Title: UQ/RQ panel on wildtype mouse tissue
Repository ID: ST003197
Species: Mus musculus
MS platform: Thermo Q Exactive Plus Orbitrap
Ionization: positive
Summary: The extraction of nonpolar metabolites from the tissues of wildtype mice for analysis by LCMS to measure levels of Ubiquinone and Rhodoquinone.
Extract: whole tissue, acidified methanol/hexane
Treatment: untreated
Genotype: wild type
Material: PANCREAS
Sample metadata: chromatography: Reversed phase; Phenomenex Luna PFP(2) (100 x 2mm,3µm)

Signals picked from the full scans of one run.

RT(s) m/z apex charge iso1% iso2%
255 732.550 4.0e4 - - -
255 640.543 3.6e4 - - -
255 681.483 3.4e4 - - -
255 881.290 3.2e4 - - -
255 771.607 2.8e4 - - -
255 773.597 2.0e4 - - -
255 841.659 2.0e4 - - -
255 682.587 1.9e4 - - -
255 929.666 1.6e4 - - -
255 846.635 1.6e4 - - -
255 887.660 1.5e4 - - -
256 741.569 1.8e4 - - -
256 652.556 3.1e4 - - -
256 910.695 2.8e4 - - -
256 622.547 2.4e4 - - -
256 956.738 2.1e4 - - -
256 775.570 2.0e4 - - -
256 687.515 1.8e4 - - -
256 844.635 1.7e4 - - -
256 946.703 1.5e4 - - -
257 879.284 3.6e4 1 54 -
257 692.033 3.3e4 - - -
257 731.410 2.6e4 - - -
257 882.672 1.9e4 - - -
257 705.485 1.9e4 - - -
257 602.477 1.8e4 - - -
257 834.587 1.4e4 - - -
258 829.622 2.3e4 - - -
258 893.725 2.1e4 - - -
258 666.580 1.8e4 - - -
258 937.715 1.8e4 - - -
258 957.729 1.7e4 - - -
258 798.650 1.7e4 - - -
258 683.523 1.6e4 - - -
258 657.513 3.8e4 - - -
258 750.074 3.6e4 - - -
258 713.444 3.0e4 - - -
258 770.615 2.6e4 - - -
258 755.569 2.4e4 - - -
258 836.557 2.4e4 - - -
258 908.679 2.3e4 - - -
258 820.605 2.2e4 - - -
258 935.614 2.2e4 - - -
258 624.557 2.1e4 - - -
258 675.513 2.1e4 - - -
258 685.532 2.0e4 - - -
258 921.727 1.8e4 - - -
258 900.666 1.5e4 - - -
259 721.054 3.8e4 - - -
259 739.639 3.7e4 - - -
259 694.604 3.5e4 1 51 62
259 909.688 3.2e4 - - -
259 659.522 3.2e4 - - -
259 730.563 3.1e4 - - -
259 912.711 2.7e4 - - -
259 717.565 2.6e4 - - -
259 710.491 2.3e4 - - -
259 633.991 2.2e4 - - -
259 703.562 2.2e4 - - -
259 733.541 2.1e4 - - -
259 841.680 2.0e4 - - -
259 630.501 1.8e4 - - -
259 603.543 1.8e4 - - -
259 989.699 1.5e4 - - -
259 714.563 1.5e4 - - -
259 627.497 1.4e4 - - -
259 639.572 1.4e4 - - -
259 619.405 4.1e4 - - -
259 811.612 1.8e4 - - -
259 803.593 1.8e4 - - -
259 678.575 1.8e4 - - -
259 618.487 1.7e4 - - -
259 995.696 1.6e4 - - -
259 876.641 1.5e4 - - -
260 790.653 3.2e4 - - -
260 831.652 3.0e4 - - -
260 799.630 2.2e4 - - -
260 810.667 2.2e4 - - -
260 636.554 2.0e4 - - -
260 939.728 1.7e4 - - -
260 629.507 1.6e4 - - -
260 947.734 1.6e4 - - -
260 695.594 1.6e4 - - -
260 825.680 1.5e4 - - -
260 671.538 1.5e4 - - -
260 975.745 1.5e4 - - -
261 809.685 4.1e4 - - -
261 731.550 4.0e4 - - -
261 723.507 2.9e4 - - -
261 695.439 2.4e4 - - -
261 622.539 2.2e4 - - -
261 783.655 2.0e4 - - -
261 869.696 1.9e4 - - -
261 650.554 1.8e4 - - -
261 699.552 1.8e4 - - -
261 872.647 1.6e4 - - -
261 751.062 1.5e4 - - -
261 701.407 1.4e4 - - -
261 680.590 2.3e4 - - -
261 670.530 1.9e4 - - -
261 873.656 1.5e4 - - -
261 722.033 1.5e4 1 54 -
261 682.605 1.4e4 - - -
262 824.659 3.3e4 - - -
262 782.668 2.7e4 - - -
262 850.684 2.5e4 - - -
262 951.667 1.8e4 - - -
262 927.734 1.7e4 - - -
262 905.683 1.6e4 - - -
262 655.379 1.6e4 - - -
262 637.555 1.4e4 - - -
263 865.153 4.2e4 2 93 -
263 684.548 3.6e4 - - -
263 896.722 2.9e4 - - -
263 779.093 2.8e4 - - -
263 780.650 2.5e4 - - -
263 885.695 2.2e4 - - -
263 826.667 2.0e4 - - -
263 938.736 1.9e4 - - -
263 846.620 1.7e4 - - -
263 614.623 4.0e4 - - -
263 638.570 3.8e4 - - -
263 862.480 2.8e4 - - -
263 753.499 2.8e4 - - -
263 771.632 2.4e4 - - -
263 733.552 2.4e4 - - -
263 801.616 2.3e4 - - -
263 940.752 2.1e4 - - -
263 765.503 1.9e4 - - -
263 918.715 1.9e4 - - -
263 737.490 1.9e4 - - -
263 854.689 1.8e4 - - -
263 891.691 1.7e4 - - -
263 867.708 1.7e4 - - -
263 837.133 1.7e4 - - -
263 754.633 1.6e4 - - -
263 768.646 1.6e4 - - -
263 693.462 1.6e4 - - -
263 943.717 1.4e4 - - -
263 780.076 1.4e4 - - -
263 974.726 1.4e4 - - -
264 893.689 4.3e4 1 80 -
264 804.631 2.4e4 - - -
264 636.562 2.3e4 - - -
264 710.625 2.2e4 - - -
264 757.465 2.1e4 1 45 -
264 812.659 1.9e4 - - -
264 886.685 1.8e4 - - -
264 984.756 1.4e4 - - -
264 631.416 4.3e4 - - -
264 815.642 3.0e4 - - -
264 630.404 2.9e4 - - -
264 770.633 2.9e4 - - -
264 894.176 2.7e4 2 126 -
264 792.671 2.6e4 - - -
264 652.576 2.2e4 - - -
264 724.643 2.0e4 - - -
264 791.526 2.0e4 - - -
264 867.691 1.9e4 - - -
264 817.607 1.8e4 - - -
264 698.546 1.8e4 - - -
264 741.579 1.8e4 - - -
264 620.538 1.7e4 - - -
264 650.569 1.7e4 - - -
265 632.407 4.0e4 1 66 -
265 641.451 3.9e4 - - -
265 640.441 3.3e4 - - -
265 672.427 2.9e4 - - -
265 673.427 2.6e4 - - -
265 822.654 2.4e4 - - -
265 803.614 2.1e4 - - -
265 745.595 1.8e4 - - -
265 924.742 1.6e4 - - -
265 689.378 1.6e4 - - -
265 847.621 1.5e4 - - -
266 923.195 1.9e4 - - -
266 818.617 1.6e4 - - -
266 755.591 1.5e4 - - -
266 838.704 2.7e4 - - -
266 882.725 2.5e4 - - -
266 869.718 2.5e4 - - -
266 957.720 2.1e4 - - -
266 628.603 1.8e4 - - -
266 611.355 1.8e4 - - -
266 855.663 1.8e4 - - -
266 683.379 1.6e4 - - -
266 983.733 1.5e4 - - -
266 737.634 1.5e4 - - -
267 796.679 2.5e4 - - -
267 632.643 2.5e4 - - -
267 766.513 2.4e4 - - -
267 703.590 2.0e4 - - -
267 699.408 1.9e4 1 43 -
267 735.561 1.6e4 - - -
267 605.535 1.6e4 - - -
267 971.766 2.2e4 - - -
267 819.472 1.7e4 - - -
267 683.364 1.4e4 - - -
268 636.572 2.4e4 - - -
268 841.685 1.7e4 - - -
